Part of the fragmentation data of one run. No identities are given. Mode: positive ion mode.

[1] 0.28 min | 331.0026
MINOR (below 8%): 80.9772	128.9603	210.9907	252.9832	271.0638	271.9410	286.9973	314.2274
MODERATE (8-33%): 91.0545	92.0592	149.0215	150.0250	174.9913	176.9869	205.0879	206.0865	229.9305	252.9999	254.9912
MAJOR (above 33% of base peak): 98.9850	314.1487	331.0022

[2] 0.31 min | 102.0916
MINOR (below 8%): 60.0811
MAJOR (above 33% of base peak): 60.0450	102.0880

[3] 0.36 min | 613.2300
MINOR (below 8%): 112.8956	120.9655	136.9399	292.8718	316.9179	432.8374	514.8510	613.2348
MODERATE (8-33%): 186.9958	202.9685	268.9977	366.9745	433.0039	515.0079
MAJOR (above 33% of base peak): 284.9722	448.9771	530.9797

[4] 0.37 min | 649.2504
MODERATE (8-33%): 114.8939	218.9443	294.8792	304.9471	311.0052	551.0164	551.1953	566.9156
MAJOR (above 33% of base peak): 112.8951	136.9398	222.9888	234.9120	292.8788	299.1441	300.9463	316.9222	326.9727	484.9446	490.9852	550.7805	588.9442	588.9684

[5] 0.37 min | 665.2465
MAJOR (above 33% of base peak): 112.8955	114.8948	136.9402	218.9452	222.9881	234.9173	292.8693	294.8763	302.9449	316.9210	318.9160	386.9978	414.8974	472.8546	500.8612	529.2102	566.9454	578.9115	587.2018	604.9338	605.2409	648.2272

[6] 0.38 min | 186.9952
MODERATE (8-33%): 112.8923
MAJOR (above 33% of base peak): 104.9895

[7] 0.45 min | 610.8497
MINOR (below 8%): 136.9661	234.9109	356.0585	548.8248
MODERATE (8-33%): 136.9401	176.8766	218.9439	218.9633	316.9058	414.8828	414.9055	468.9094	512.8010
MAJOR (above 33% of base peak): 234.9227	316.9181	332.8947	512.8727	610.8424

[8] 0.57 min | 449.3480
MINOR (below 8%): 376.2977
MODERATE (8-33%): 74.0972	376.2656
MAJOR (above 33% of base peak): 449.3483

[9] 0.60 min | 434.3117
MINOR (below 8%): 59.0627	107.0855	121.0917	133.0635	135.0804	136.0821	137.0883	282.1355	283.1410	376.2629	399.2089	399.3174	416.2006
MODERATE (8-33%): 119.0865	120.0896
MAJOR (above 33% of base peak): 417.2164	434.3136

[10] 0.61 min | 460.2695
MINOR (below 8%): 74.0978	107.0827	415.2452	443.2515
MODERATE (8-33%): 119.0847	135.0787	281.1336
MAJOR (above 33% of base peak): 415.2076	460.2690

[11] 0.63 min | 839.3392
MODERATE (8-33%): 425.1365	463.3600	464.3687	839.3422
MAJOR (above 33% of base peak): 453.1653

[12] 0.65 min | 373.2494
MINOR (below 8%): 286.0621
MODERATE (8-33%): 83.0490	112.0730	245.2217	252.9385	355.2656
MAJOR (above 33% of base peak): 59.0654	88.1143	271.9478	286.1405

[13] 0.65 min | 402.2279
MINOR (below 8%): 119.0472	329.1051
MODERATE (8-33%): 385.1974	385.2179
MAJOR (above 33% of base peak): 88.1121	402.2257

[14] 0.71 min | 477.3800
MINOR (below 8%): 60.0846	88.1193	282.2453	337.0272	356.9890	363.2988	370.1235	376.2649	390.2373	394.2506	417.1826	417.2187	441.3109	460.2645	475.8618
MODERATE (8-33%): 102.1277
MAJOR (above 33% of base peak): 477.3793

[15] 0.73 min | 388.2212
MINOR (below 8%): 129.0550	227.0489	231.0784	232.0821	275.0677	276.0712	371.3152
MODERATE (8-33%): 175.0145	176.0179	331.1302
MAJOR (above 33% of base peak): 332.1329

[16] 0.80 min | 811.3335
MINOR (below 8%): 425.1892	750.9704	767.3266
MODERATE (8-33%): 751.3300	811.3326
MAJOR (above 33% of base peak): 425.1460

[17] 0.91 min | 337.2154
MINOR (below 8%): 236.1499
MODERATE (8-33%): 216.9535	254.1522
MAJOR (above 33% of base peak): 337.2120

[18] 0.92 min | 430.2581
MINOR (below 8%): 88.0800	192.1319	413.2963
MODERATE (8-33%): 333.3035	350.3303
MAJOR (above 33% of base peak): 88.1133	430.2585

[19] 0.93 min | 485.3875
MINOR (below 8%): 245.2204	279.2329	292.2337	318.2447	381.1124	403.3740	404.3349	422.3489	427.1478	449.3571
MODERATE (8-33%): 390.3514	404.3563	404.3722	431.3512	450.3959	467.3710	468.4144	468.4483
MAJOR (above 33% of base peak): 414.3435	432.3568	450.3660	468.3787

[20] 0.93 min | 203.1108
MINOR (below 8%): 111.0026	142.9756
MODERATE (8-33%): 60.0469	101.9807	102.1282	143.0220	143.0849	146.0747	161.0725
MAJOR (above 33% of base peak): 82.9980	101.0082	102.0906	143.0550	161.0938	203.1131

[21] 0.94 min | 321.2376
MINOR (below 8%): 84.0807	98.9771	172.9424	238.1478	279.1681	303.2293
MODERATE (8-33%): 200.9702
MAJOR (above 33% of base peak): 321.2385

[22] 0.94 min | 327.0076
MINOR (below 8%): 80.9763	152.0594	153.0705	175.0302	215.0472	233.0499	267.1728	295.1994
MODERATE (8-33%): 215.0260	251.0459
MAJOR (above 33% of base peak): 98.9842	174.9904	251.0011	327.0110

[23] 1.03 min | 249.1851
MINOR (below 8%): 83.0830	133.1027	175.1450	176.1148	188.8940	192.1660
MODERATE (8-33%): 100.0874	118.0803	124.0928	161.0967	207.1186
MAJOR (above 33% of base peak): 193.1239	249.1838

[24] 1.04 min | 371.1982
MINOR (below 8%): 187.0073
MODERATE (8-33%): 101.0648	111.0435	157.0972	266.9933	270.1797	315.1314	315.1505	354.1852	355.0658
MAJOR (above 33% of base peak): 59.0626	129.0546	268.2642	371.2011

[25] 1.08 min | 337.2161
MINOR (below 8%): 98.9735
MODERATE (8-33%): 59.0636	154.9425	156.9770	166.1117	172.9608	216.9712	217.9421	234.9769	236.1348	254.1411	254.1558	277.2118	279.0855	295.2115	320.1967
MAJOR (above 33% of base peak): 216.9485	250.2243	277.0062

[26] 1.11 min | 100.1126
MINOR (below 8%): 53.0411
MAJOR (above 33% of base peak): 55.0574	58.0689	83.0874	100.1137

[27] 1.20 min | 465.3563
MINOR (below 8%): 121.0650	275.2303	289.2167	402.3483	405.1697	432.0869	447.3481
MODERATE (8-33%): 401.3347	429.3308	447.3306	448.1058
MAJOR (above 33% of base peak): 465.3546

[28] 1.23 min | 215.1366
MINOR (below 8%): 70.0664	102.0941	141.1042	154.9311	155.1222	157.0195	170.0837	173.0880	173.1205	173.1493
MODERATE (8-33%): 69.9606	71.9423	89.0364	112.9231	131.0819	131.9607	154.9933	156.0800	173.1324	174.0078
MAJOR (above 33% of base peak): 113.9515	154.9777

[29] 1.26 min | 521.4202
MINOR (below 8%): 86.0972	105.1094	124.9995	338.2766	519.6851
MODERATE (8-33%): 104.1072	185.0758
MAJOR (above 33% of base peak): 184.0731	503.3332

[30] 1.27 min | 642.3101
MINOR (below 8%): 104.1069	162.9433	282.0449	297.2859	399.2209	477.1793	479.1774	479.2044	485.2448	523.2180	539.1332	539.1907	581.1935	582.3919	607.4460	640.2303
MODERATE (8-33%): 343.1906	526.2578	582.2836
MAJOR (above 33% of base peak): 642.3052

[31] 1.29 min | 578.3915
MINOR (below 8%): 502.3257
MODERATE (8-33%): 184.0731	578.3876
MAJOR (above 33% of base peak): 520.3387

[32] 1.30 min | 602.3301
MINOR (below 8%): 266.0650	439.2210	481.1991	483.2406	486.2823	486.3029	503.1830	503.2087	526.3140	526.3317	542.2975	542.3104	542.3320
MODERATE (8-33%): 104.1064	184.0749
MAJOR (above 33% of base peak): 544.3380	602.3257

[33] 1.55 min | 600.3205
MINOR (below 8%): 146.9804	415.2553	540.2855	540.3240	583.4193	583.4397	597.2789
MODERATE (8-33%): 104.1080	203.0056	437.2010
MAJOR (above 33% of base peak): 459.2477	518.3250	600.3255

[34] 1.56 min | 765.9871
MINOR (below 8%): 104.1089	460.2498	496.3401	519.3246
MODERATE (8-33%): 459.2471	765.9847
MAJOR (above 33% of base peak): 518.3214

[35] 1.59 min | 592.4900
MINOR (below 8%): 81.0692	104.1068	173.1326	209.1551	295.2288	383.3644	459.2392	459.2608	534.2942	534.3209	539.4648	574.4500	574.4753
MODERATE (8-33%): 277.2203	449.3741	518.3213	533.2435	533.2727	575.4701
MAJOR (above 33% of base peak): 279.2326	557.4560	592.4866

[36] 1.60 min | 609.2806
MINOR (below 8%): 195.9286	233.9570	237.9485	251.9614	297.0141	434.1344	434.1647	437.2065	446.1653	490.1828	490.1963	493.2755	522.3612	574.4571	592.4590
MODERATE (8-33%): 104.1069	478.3306	493.2370	549.2628
MAJOR (above 33% of base peak): 609.2834

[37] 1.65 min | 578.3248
MINOR (below 8%): 104.1078	221.0062	240.0980	266.0652	385.2013	403.2179	415.2150	457.2005	459.2537	462.2857	478.3303	518.2622	519.2644	520.3284	526.3056	543.4124	560.3133	560.4718	561.4107	561.4617
MODERATE (8-33%): 518.3171
MAJOR (above 33% of base peak): 578.3315

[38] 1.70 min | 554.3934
MINOR (below 8%): 104.1065	478.3260	519.4035	537.4185
MODERATE (8-33%): 184.0719	554.3962
MAJOR (above 33% of base peak): 496.3417

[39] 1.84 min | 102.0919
MINOR (below 8%): 58.0674
MODERATE (8-33%): 60.0831
MAJOR (above 33% of base peak): 60.0474	102.0928

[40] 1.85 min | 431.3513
MINOR (below 8%): 159.1158	223.1664	283.1971	305.2513	413.3460
MODERATE (8-33%): 403.3650	413.3267
MAJOR (above 33% of base peak): 431.3463

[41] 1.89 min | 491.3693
MINOR (below 8%): 83.0500	117.0118	135.0168	147.0207	165.0267	211.1293	239.1547	275.2013	295.2126	301.2526	303.2284	313.2962	379.1063	379.1282	431.3491	455.3656
MODERATE (8-33%): 183.0424	229.0019
MAJOR (above 33% of base peak): 435.1747	491.3728

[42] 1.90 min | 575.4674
MINOR (below 8%): 59.0629	415.3677	463.3547	517.3776	532.3293
MODERATE (8-33%): 233.1812	279.2335	279.2468	373.3543	433.3309	445.3478	461.3486	515.3394	539.4622	557.4802	557.5031
MAJOR (above 33% of base peak): 557.4573

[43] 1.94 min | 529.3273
MINOR (below 8%): 86.0961	162.9475	240.0941	260.9208	309.2207	316.9538	327.2898	346.0219	389.1826	433.1937	445.2070	445.2495	470.2458	473.1252	489.2268	490.7872	492.2710	499.7897	527.6453
MODERATE (8-33%): 104.1079	492.3464
MAJOR (above 33% of base peak): 529.3289

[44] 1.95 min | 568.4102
MINOR (below 8%): 104.1066	492.3416
MODERATE (8-33%): 184.0726	568.4086
MAJOR (above 33% of base peak): 510.3537

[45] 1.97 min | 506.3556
MINOR (below 8%): 104.1043	166.0638	181.0257	184.0757	240.0929	279.1104	321.0256	338.1477	365.2918	365.3117	447.2665	447.3076	470.4106	471.2191	471.3684	488.3184	489.1901	504.7649
MODERATE (8-33%): 377.0885	433.1487	489.2235
MAJOR (above 33% of base peak): 506.3616

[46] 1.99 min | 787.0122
MINOR (below 8%): 104.1067	474.2711	533.3276	533.3480
MODERATE (8-33%): 473.2662	787.0089
MAJOR (above 33% of base peak): 532.3376

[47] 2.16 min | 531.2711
MINOR (below 8%): 117.0727	129.0692	235.1502	237.1641	263.1204	289.1448	307.1147	342.2990	342.3197	471.3198	472.2792	490.2704	490.3250	495.3227	513.3259	513.4138
MODERATE (8-33%): 133.0668	397.2027	411.1799	472.3055
MAJOR (above 33% of base peak): 119.0857	531.2751

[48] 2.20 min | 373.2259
MINOR (below 8%): 123.1206	355.3335
MODERATE (8-33%): 67.0552	284.2630	295.1821	355.2072	355.2266	356.1118	356.2720
MAJOR (above 33% of base peak): 264.2355	295.1936	338.2808

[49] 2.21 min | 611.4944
MINOR (below 8%): 155.1091	279.2315	280.2391	356.0669	404.3517	524.3663	526.2993	540.4454	551.2686	593.4644	611.4916
MODERATE (8-33%): 558.4650	576.4655	594.4853
MAJOR (above 33% of base peak): 295.1947	551.4380

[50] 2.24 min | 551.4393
MINOR (below 8%): 313.2063	491.1302	491.1975
MODERATE (8-33%): 184.0664	295.2160	497.4596	533.4459
MAJOR (above 33% of base peak): 295.1954	551.4404

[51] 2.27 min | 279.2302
MINOR (below 8%): 54.9905	67.0567	71.9501	121.0273	157.0568	171.0331	173.0524	205.1058	219.0187	262.2401
MODERATE (8-33%): 205.0844	219.0545	219.0938	279.2320
MAJOR (above 33% of base peak): 98.9757	149.0229	158.9960	159.0327	201.0462

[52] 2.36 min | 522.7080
MODERATE (8-33%): 392.3628	487.4255	505.4248	505.4382
MAJOR (above 33% of base peak): 184.0747	459.2263	459.3797	486.4335	504.4225

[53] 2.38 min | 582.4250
MINOR (below 8%): 104.1069	506.3604
MODERATE (8-33%): 184.0720	582.4292
MAJOR (above 33% of base peak): 524.3723

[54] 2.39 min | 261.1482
MINOR (below 8%): 69.0683	141.0530
MODERATE (8-33%): 98.9894	139.9984	141.0002	158.9924	159.0330	159.9738	160.0471	201.0978	202.1069
MAJOR (above 33% of base peak): 98.9769	99.9807	141.0392	201.0648	244.1455

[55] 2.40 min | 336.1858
MINOR (below 8%): 84.0841	138.0227	149.0262	150.0298	152.0411	165.1064	192.0665	276.1697	294.1773	319.0830
MODERATE (8-33%): 334.1746
MAJOR (above 33% of base peak): 336.1870

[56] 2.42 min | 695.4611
MINOR (below 8%): 184.0699	214.0364	262.0812	294.9064	507.3549	562.3086	580.5301	635.3817	635.4044
MODERATE (8-33%): 59.0617	104.1051	554.3628	554.8326	580.5591	605.1935	635.1809	635.2714	635.4860	664.2719
MAJOR (above 33% of base peak): 554.3371	635.4462	695.4619

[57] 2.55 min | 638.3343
MINOR (below 8%): 337.0240	338.0298	393.0869	394.0905	469.1186	470.1219
MODERATE (8-33%): 525.1776	526.1843	581.2452
MAJOR (above 33% of base peak): 582.2479

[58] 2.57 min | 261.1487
MINOR (below 8%): 54.9869	99.0243	140.9557	158.9967	159.9672	201.0435	215.1392
MODERATE (8-33%): 99.9795	140.0018	141.0025	141.0400	159.0346	159.9994	160.0388	177.0733	191.0787	201.0665	219.1174	220.0642	243.2055	261.1462
MAJOR (above 33% of base peak): 98.9759

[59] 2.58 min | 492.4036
MINOR (below 8%): 149.0185	251.0615	391.2320	409.2562	411.0885	411.3018	414.3459	419.2612	432.2115	432.2314
MODERATE (8-33%): 251.0471	295.2001	307.1028	307.1163	391.2948	419.2250	419.2389	475.3769
MAJOR (above 33% of base peak): 102.1279	363.1705	475.2976	492.4109

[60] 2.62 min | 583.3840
MINOR (below 8%): 163.1097	203.1402	479.2295	482.1682	510.2744	523.1591	523.2200	527.1872
MAJOR (above 33% of base peak): 219.1745	583.3837

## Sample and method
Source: Homo sapiens
Material: plasma
Dataset: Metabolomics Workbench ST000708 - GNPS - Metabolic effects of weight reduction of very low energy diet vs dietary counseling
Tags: Metabolomics Workbench, ST000708, MS analysis
